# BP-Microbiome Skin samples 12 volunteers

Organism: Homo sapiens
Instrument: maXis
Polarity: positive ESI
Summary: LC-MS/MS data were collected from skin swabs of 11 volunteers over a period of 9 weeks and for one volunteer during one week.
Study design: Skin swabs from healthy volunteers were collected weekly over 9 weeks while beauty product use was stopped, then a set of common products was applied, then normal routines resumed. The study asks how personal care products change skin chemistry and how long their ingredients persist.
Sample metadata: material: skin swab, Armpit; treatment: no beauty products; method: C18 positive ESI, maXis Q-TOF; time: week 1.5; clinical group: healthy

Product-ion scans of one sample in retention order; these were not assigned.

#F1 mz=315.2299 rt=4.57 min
#1 149.060;10000
#2 297.152;8201
#3 282.255;7194
#4 183.020;7078
#5 175.109;6966
#6 186.183;6407
#7 197.107;6407
#8 209.118;5284
#9 277.218;5168
#10 170.108;4944
#11 271.980;4608
#12 299.204;4496
#13 299.232;4157
#14 299.263;4157
#15 220.897;4045
#16 130.050;3933
#17 149.079;3933
#18 107.047;3709
#19 233.897;3371
#20 290.883;3371
#21 313.128;3259
#22 198.970;674

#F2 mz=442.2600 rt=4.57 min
#1 440.245;10000
#2 442.261;3667
#3 275.202;3142
#4 197.135;3000
#5 199.158;2666
#6 213.113;2620
#7 179.109;2524
#8 349.193;2524
#9 245.222;2380
#10 205.133;2333
#11 275.169;2333
#12 140.144;2285
#13 440.344;2285
#14 163.037;2190
#15 319.229;2142
#16 161.141;2095
#17 231.141;2095
#18 249.041;2095
#19 322.248;2095
#20 347.245;2095
#21 399.278;2095
#22 114.089;2000

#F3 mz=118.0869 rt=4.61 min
#1 118.087;10000
#2 102.919;2208

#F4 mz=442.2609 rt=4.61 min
#1 442.262;10000
#2 100.085;4033
#3 321.241;3792
#4 303.232;2581
#5 286.263;2231
#6 304.233;2205
#7 244.217;2097
#8 189.128;2070
#9 222.172;1990
#10 188.157;1909
#11 168.081;1827
#12 380.687;1827
#13 328.157;1801
#14 93.069;1774
#15 147.119;1774
#16 163.115;1747
#17 173.135;1720
#18 288.984;1693
#19 171.117;1666
#20 329.154;1666
#21 173.100;1639
#22 196.137;1613

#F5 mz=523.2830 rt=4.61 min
#1 523.283;10000
#2 309.221;2544
#3 97.065;2087
#4 299.232;1456
#5 437.499;1392
#6 147.078;1370
#7 159.083;1326
#8 133.101;1305
#9 179.048;1305
#10 473.297;1305
#11 252.257;1283
#12 369.231;1283
#13 402.243;1218
#14 507.999;1218
#15 93.069;1196
#16 345.248;1196
#17 377.227;1196
#18 490.235;1196
#19 181.126;1174
#20 506.263;1174
#21 119.083;1152
#22 257.149;1152

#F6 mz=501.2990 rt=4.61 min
#1 501.300;10000
#2 323.254;2810
#3 305.246;2515
#4 173.135;2208
#5 287.236;1996
#6 116.015;1311
#7 162.022;1228
#8 484.279;1204
#9 306.254;1169
#10 167.139;956
#11 408.258;956
#12 303.236;909
#13 117.075;897
#14 306.299;886
#15 138.134;873
#16 140.073;873
#17 351.280;862
#18 157.099;850
#19 189.126;838
#20 307.256;838
#21 205.124;826
#22 163.150;815

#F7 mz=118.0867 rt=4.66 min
#1 118.088;10000
#2 118.032;2305
#3 118.390;1337

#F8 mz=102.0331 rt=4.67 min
#1 97.030;10000
#2 88.025;9297
#3 79.020;3591
#4 99.028;2957
#5 84.955;1409

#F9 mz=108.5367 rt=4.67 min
#1 98.511;10000
#2 89.963;4866
#3 97.514;4246
#4 98.402;3892
#5 98.577;2832
#6 99.999;2832
#7 98.739;1946

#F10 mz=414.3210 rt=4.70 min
#1 414.320;10000
#2 85.029;5908
#3 111.121;3459
#4 394.218;2954
#5 207.148;2617
#6 386.977;2617
#7 125.095;2279
#8 189.039;2236
#9 218.199;2236
#10 107.084;2194
#11 220.935;2194
#12 221.139;2194
#13 151.156;2025
#14 216.078;1898
#15 109.068;1857
#16 137.141;1814
#17 337.093;1814
#18 235.200;1688
#19 209.130;1603
#20 412.292;1561
#21 338.251;1434
#22 372.217;1350

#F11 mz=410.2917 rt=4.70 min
#1 410.288;10000
#2 204.197;3733
#3 93.076;2791
#4 147.114;2747
#5 123.042;2361
#6 133.099;2103
#7 370.118;2103
#8 171.112;2061
#9 172.107;2017
#10 287.934;2017
#11 253.148;1974
#12 392.215;1846
#13 351.056;1803
#14 148.119;1760
#15 245.091;1760
#16 408.278;1760
#17 352.903;1588
#18 332.082;1545
#19 314.180;1416
#20 359.219;1373
#21 314.113;1245
#22 408.250;1159

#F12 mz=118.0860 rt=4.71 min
#1 118.086;10000
#2 100.079;2642

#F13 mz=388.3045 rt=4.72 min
#1 388.306;10000
#2 144.109;3740
#3 378.708;2957
#4 225.047;2739
#5 85.027;2478
#6 311.223;2391
#7 203.125;2305
#8 302.173;2305
#9 189.129;2217
#10 364.662;2174
#11 209.188;2130
#12 251.081;2130
#13 325.195;2087
#14 85.104;2000
#15 288.150;2000
#16 341.237;2000
#17 252.128;1913
#18 371.213;1913
#19 386.250;1913
#20 95.084;1870
#21 325.095;1740
#22 342.170;1740

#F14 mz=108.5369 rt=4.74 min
#1 98.511;10000
#2 86.899;4028
#3 98.526;3452
#4 90.945;1942

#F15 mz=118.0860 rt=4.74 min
#1 118.088;10000
#2 101.022;4502
#3 101.104;409

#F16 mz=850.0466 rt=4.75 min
#1 365.277;10000
#2 807.996;7720
#3 543.952;5234
#4 635.962;5166
#5 850.039;4631
#6 808.995;4563
#7 679.921;4294
#8 208.082;4026
#9 246.931;4026
#10 808.113;4026
#11 495.058;3757
#12 346.942;3691
#13 343.295;3489
#14 233.982;3423
#15 245.938;3354
#16 308.271;3354
#17 307.275;3289
#18 583.990;3223
#19 460.744;3154
#20 201.127;3088
#21 473.167;2954
#22 366.275;2886

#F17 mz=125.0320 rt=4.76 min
#1 124.087;10000
#2 125.086;4868
#3 125.027;4602

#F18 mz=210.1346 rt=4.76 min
#1 200.131;10000
#2 195.128;8144
#3 107.068;8002
#4 149.063;8002
#5 87.046;7859
#6 200.175;7288
#7 82.036;7145
#8 113.061;6860
#9 123.087;5714
#10 191.130;4857

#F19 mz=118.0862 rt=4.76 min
#1 118.086;10000
#2 92.908;326

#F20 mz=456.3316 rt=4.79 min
#1 456.331;10000
#2 397.322;1453
#3 182.123;1432
#4 282.866;1432
#5 133.108;1411
#6 265.012;1266
#7 419.260;1224
#8 439.272;1162
#9 449.156;1141
#10 311.255;1100
#11 151.124;1058
#12 235.160;996
#13 253.212;975
#14 317.013;975
#15 332.952;934
#16 140.064;913
#17 413.262;913
#18 341.902;892
#19 245.150;872
#20 330.797;872
#21 416.096;830
#22 439.309;830

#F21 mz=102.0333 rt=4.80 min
#1 97.033;10000
#2 79.017;8486
#3 88.026;6162
#4 102.031;4652

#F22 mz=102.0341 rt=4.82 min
#1 97.027;10000
#2 88.022;9565
#3 100.030;5566
#4 79.020;4956
#5 84.961;4695
#6 102.035;4434

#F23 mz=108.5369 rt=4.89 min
#1 98.511;10000
#2 99.531;5000
#3 97.513;4419
#4 77.717;2390
#5 96.007;2390
#6 101.520;435

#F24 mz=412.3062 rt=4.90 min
#1 239.124;10000
#2 390.241;9001
#3 393.267;9001
#4 146.058;8858
#5 209.173;8858
#6 171.099;8570
#7 351.216;7859
#8 410.256;7859
#9 115.948;7716
#10 235.209;7716
#11 233.192;7572
#12 227.040;7428
#13 252.169;7284
#14 220.932;6286
#15 359.257;6286
#16 367.103;6286
#17 169.098;5571
#18 171.125;5427
#19 156.079;5284
#20 374.198;5000
#21 375.237;5000
#22 395.201;4713

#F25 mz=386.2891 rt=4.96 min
#1 386.294;10000
#2 144.104;3799
#3 368.307;3733
#4 376.155;3601
#5 253.079;3467
#6 344.827;3333
#7 163.113;3267
#8 183.170;3066
#9 242.951;2866
#10 95.084;2800
#11 378.928;2734
#12 366.981;2534
#13 321.121;2467
#14 351.090;2333
#15 326.268;2200
#16 335.215;2200
#17 264.860;2067
#18 347.175;2067
#19 147.078;1934
#20 369.201;1333

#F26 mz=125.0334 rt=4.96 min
#1 88.953;10000
#2 125.035;8114
#3 84.944;1132

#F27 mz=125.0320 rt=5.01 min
#1 125.031;10000
#2 89.462;4075
#3 101.528;2500

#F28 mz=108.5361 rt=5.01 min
#1 98.512;10000
#2 87.003;5264
#3 97.516;4336
#4 90.526;2351
#5 80.051;2285
#6 90.952;1489
#7 97.722;795
#8 97.605;662

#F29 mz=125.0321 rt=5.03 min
#1 92.522;10000
#2 125.031;5947
#3 99.533;5767
#4 101.530;2524

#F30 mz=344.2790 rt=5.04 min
#1 240.232;10000
#2 344.283;7178
#3 211.957;5000
#4 314.148;4424
#5 241.225;4294
#6 342.266;4038
#7 326.181;3462
#8 163.073;3333
#9 295.154;3076
#10 311.234;3076
#11 293.217;2949
#12 279.124;2886
#13 185.126;2629
#14 228.062;2629
#15 85.027;2307
#16 217.087;2244
#17 151.095;2179
#18 155.181;2179
#19 303.116;1987
#20 329.240;1731
#21 278.901;1603
#22 285.201;1538

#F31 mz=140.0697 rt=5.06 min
#1 140.069;10000
#2 102.971;6401
#3 116.963;4880
#4 84.957;2959
#5 82.022;2881

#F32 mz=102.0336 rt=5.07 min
#1 88.023;10000
#2 78.825;3181
#3 100.035;3044
#4 99.533;2954
#5 90.526;2546
#6 88.366;273

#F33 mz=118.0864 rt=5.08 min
#1 118.087;10000
#2 108.138;630

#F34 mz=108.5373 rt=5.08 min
#1 98.513;10000
#2 87.003;4426
#3 99.117;2213
#4 98.798;1803
#5 100.188;1803

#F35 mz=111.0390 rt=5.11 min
#1 99.012;10000
#2 97.027;9375
#3 88.022;8281
#4 95.002;7344

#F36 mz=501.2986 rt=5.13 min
#1 501.298;10000
#2 367.270;4531
#3 499.304;4453
#4 466.260;4375
#5 300.781;4297
#6 374.264;4297
#7 307.190;4219
#8 191.108;4141
#9 478.957;4141
#10 221.145;4062
#11 390.257;3984
#12 332.904;3906
#13 380.260;3672
#14 267.224;3594
#15 302.960;3594
#16 259.245;3516
#17 320.978;3438
#18 470.416;3438
#19 491.313;3359
#20 383.893;3203
#21 349.218;3047
#22 437.282;3047

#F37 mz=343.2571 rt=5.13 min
#1 147.078;10000
#2 85.028;9155
#3 129.066;7593
#4 85.096;7109
#5 153.094;6748
#6 343.259;6748
#7 183.181;6265
#8 285.204;5903
#9 240.229;5664
#10 286.207;5664
#11 300.915;5542
#12 171.133;5420
#13 341.270;5303
#14 302.169;4819
#15 133.101;4700
#16 240.932;4700
#17 280.168;4458
#18 303.172;2651

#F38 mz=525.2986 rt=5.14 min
#1 525.301;10000
#2 173.134;2522
#3 404.258;1996
#4 215.149;1638
#5 329.244;1638
#6 201.175;1597
#7 382.263;1449
#8 118.073;1407
#9 171.118;1366
#10 213.171;1366
#11 211.117;1323
#12 188.154;1302
#13 378.266;1282
#14 195.108;1261
#15 121.107;1218
#16 491.261;1218
#17 120.989;1198
#18 197.135;1177
#19 133.101;1155
#20 159.043;1113
#21 330.237;1113
#22 99.083;1093

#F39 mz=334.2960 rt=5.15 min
#1 170.967;10000
#2 140.994;7437
#3 171.097;7051
#4 150.063;6924
#5 214.223;6924
#6 154.091;6797
#7 268.913;6538
#8 95.085;6152
#9 250.247;6025
#10 140.064;5771
#11 283.204;5771
#12 334.300;5259
#13 316.298;5127
#14 192.885;5000
#15 136.051;4614
#16 167.993;4487

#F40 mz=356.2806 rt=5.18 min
#1 346.690;10000
#2 213.189;9678
#3 332.306;9678
#4 97.099;9192
#5 312.249;9028
#6 85.029;8870
#7 229.118;8870
#8 248.132;8706
#9 331.202;8384
#10 125.055;7582
#11 288.930;7582
#12 109.106;7254
#13 218.910;7096
#14 291.983;7096
#15 273.286;6932
#16 335.150;6932
#17 125.093;6452
#18 331.897;6452
#19 338.214;6452
#20 296.717;6130
#21 277.098;5644
#22 327.091;5322

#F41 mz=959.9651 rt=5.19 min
#1 959.960;10000
#2 862.802;3127
#3 552.699;2676
#4 456.181;2428
#5 468.711;2386
#6 827.939;2346
#7 796.384;2305
#8 790.007;2222
#9 330.280;2058
#10 774.406;2058
#11 797.872;2017
#12 880.822;2017
#13 843.983;1934
#14 725.038;1893
#15 467.304;1852
#16 951.050;1852
#17 887.400;1810
#18 656.285;1687
#19 810.222;1646
#20 823.340;1646
#21 938.938;1646
#22 454.925;1605

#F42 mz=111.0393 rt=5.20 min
#1 87.004;10000
#2 88.025;8198
#3 98.019;7300
#4 97.028;7100
#5 100.031;6802
#6 99.011;6299
#7 111.037;6099
#8 96.010;4700
#9 98.854;1899
#10 100.069;1899

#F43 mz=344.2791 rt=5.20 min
#1 285.201;10000
#2 311.217;9345
#3 262.745;8813
#4 163.077;8682
#5 101.068;7895
#6 85.102;7764
#7 159.093;7764
#8 105.031;7367
#9 268.884;7367
#10 147.076;7236
#11 311.273;7236
#12 306.915;6974
#13 220.026;6843
#14 240.229;6581
#15 236.173;6449
#16 130.048;5790
#17 302.871;5262
#18 239.109;5131
#19 289.052;5131
#20 178.168;5000
#21 297.213;5000
#22 327.177;5000

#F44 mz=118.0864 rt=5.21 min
#1 118.086;10000
#2 118.107;2490

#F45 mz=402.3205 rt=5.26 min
#1 402.319;10000
#2 111.117;4050
#3 145.108;3550
#4 135.002;3401
#5 340.855;3000
#6 371.657;2800
#7 363.122;2600
#8 374.979;2600
#9 313.148;2500
#10 400.319;2500
#11 359.735;2450
#12 299.011;2250
#13 385.141;2250
#14 331.144;2200
#15 386.214;2200
#16 175.017;2100
#17 312.684;2100
#18 385.215;2050
#19 235.068;2000
#20 295.201;2000
#21 398.265;1851
#22 326.375;1750

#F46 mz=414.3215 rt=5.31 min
#1 414.321;10000
#2 234.155;6001
#3 253.183;4968
#4 130.048;4194
#5 355.248;4194
#6 85.026;3743
#7 109.097;3743
#8 124.041;3743
#9 220.935;3291
#10 295.219;3225
#11 269.027;3032
#12 373.230;2969
#13 396.202;2969
#14 380.047;2839
#15 344.126;2773
#16 264.046;2710
#17 245.069;2644
#18 412.305;2644
#19 228.132;2451
#20 245.131;2451
#21 353.190;2451
#22 375.245;2451

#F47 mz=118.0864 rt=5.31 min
#1 118.088;10000
#2 107.521;3389

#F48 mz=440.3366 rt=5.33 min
#1 440.336;10000
#2 147.134;1157
#3 144.108;1143
#4 115.072;1057
#5 308.156;1000
#6 85.027;872
#7 89.057;843
#8 185.104;843
#9 231.053;829
#10 438.191;800
#11 414.928;771
#12 423.328;771
#13 261.233;757
#14 280.198;743
#15 438.447;743
#16 120.036;729
#17 343.956;729
#18 237.185;714
#19 233.224;700
#20 289.129;700
#21 99.083;685
#22 151.112;671

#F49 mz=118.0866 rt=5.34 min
#1 118.085;10000
#2 85.177;1685

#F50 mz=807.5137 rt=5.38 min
#1 393.303;10000
#2 335.299;4854
#3 394.306;4607
#4 410.272;3186
#5 666.448;3186
#6 290.240;2991
#7 392.290;2942
#8 805.493;2942
#9 278.941;2844
#10 264.223;2744
#11 275.146;2744
#12 467.193;2646
#13 397.940;2598
#14 408.005;2598
#15 615.061;2500
#16 349.189;2451
#17 414.333;2451
#18 555.310;2451
#19 727.443;2451
#20 392.215;2402
#21 361.223;2255
#22 415.212;2157

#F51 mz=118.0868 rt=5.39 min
#1 118.088;10000
#2 112.386;2046
#3 100.005;1221

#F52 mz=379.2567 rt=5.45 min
#1 379.260;10000
#2 144.101;5488
#3 169.057;4888
#4 123.115;4587
#5 340.293;4512
#6 350.821;4285
#7 308.026;3984
#8 328.029;3984
#9 309.200;3684
#10 213.041;3608
#11 334.222;3608
#12 377.254;3533
#13 312.979;3459
#14 109.097;3308
#15 233.088;3308
#16 184.073;3157
#17 151.100;3083
#18 172.943;3008
#19 341.192;3008
#20 363.330;2932
#21 152.045;2781
#22 321.206;2781

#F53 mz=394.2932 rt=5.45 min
#1 394.296;10000
#2 333.205;3196
#3 346.071;2708
#4 334.222;2632
#5 199.093;2068
#6 331.216;2068
#7 391.148;2030
#8 384.930;1992
#9 377.316;1954
#10 308.194;1918
#11 154.931;1842
#12 347.056;1730
#13 265.044;1692
#14 351.160;1616
#15 342.913;1578
#16 265.103;1466
#17 283.070;1428
#18 392.317;1428
#19 126.055;1354
#20 339.187;1354
#21 241.028;1278
#22 375.152;1241

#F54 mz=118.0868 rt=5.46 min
#1 118.088;10000
#2 102.679;1055

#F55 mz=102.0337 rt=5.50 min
#1 88.023;10000
#2 97.030;7598
#3 84.961;3052

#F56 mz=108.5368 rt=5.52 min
#1 98.511;10000
#2 98.011;3784
#3 89.504;3135
#4 97.512;2920

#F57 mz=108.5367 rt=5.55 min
#1 98.511;10000
#2 93.034;6445
#3 97.516;5947
#4 87.005;4463

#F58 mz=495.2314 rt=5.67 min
#1 495.236;10000
#2 184.081;2788
#3 140.068;2583
#4 182.109;2542
#5 485.234;2295
#6 237.029;2172
#7 337.107;1926
#8 357.154;1926
#9 304.204;1844
#10 413.229;1803
#11 282.900;1639
#12 405.230;1558
#13 371.998;1516
#14 397.191;1476
#15 359.223;1434
#16 446.136;1394
#17 481.310;1394
#18 399.846;1311
#19 478.657;1066
#20 477.284;901
#21 493.254;574

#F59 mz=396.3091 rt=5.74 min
#1 185.104;10000
#2 189.003;10000
#3 335.150;9342
#4 229.147;9013
#5 295.133;9013
#6 372.171;8849
#7 238.983;8196
#8 359.253;8196
#9 381.331;8196
#10 136.016;8032
#11 297.237;7215
#12 291.018;6721
#13 394.296;6064
#14 274.003;5735
#15 197.079;5573
#16 360.290;5408
#17 379.199;4918
#18 338.236;4589
#19 151.168;3443
#20 341.229;1639

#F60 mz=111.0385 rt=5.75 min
#1 97.029;10000
#2 107.014;7671
#3 102.035;7183
#4 88.023;6895
#5 111.041;6895
#6 99.012;5630
#7 97.008;5342
#8 100.029;4661
#9 91.064;3689

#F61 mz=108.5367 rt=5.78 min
#1 98.510;10000
#2 97.516;5537

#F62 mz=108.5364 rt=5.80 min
#1 98.511;10000
#2 97.512;3523
#3 97.030;3369
#4 95.783;3318
#5 86.006;2705
#6 98.366;2500
#7 92.555;663

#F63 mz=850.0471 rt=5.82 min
#1 807.996;10000
#2 211.135;6421
#3 230.202;6421
#4 422.948;6240
#5 217.087;6147
#6 104.126;6055
#7 254.970;5229
#8 847.958;5044
#9 675.976;4678
#10 300.933;4404
#11 416.992;4404
#12 511.230;4312
#13 848.520;4312
#14 810.030;4221
#15 319.932;4128
#16 322.858;4036
#17 124.039;3945
#18 227.121;3945
#19 274.981;3762
#20 489.236;3762
#21 241.102;3669
#22 499.912;3669
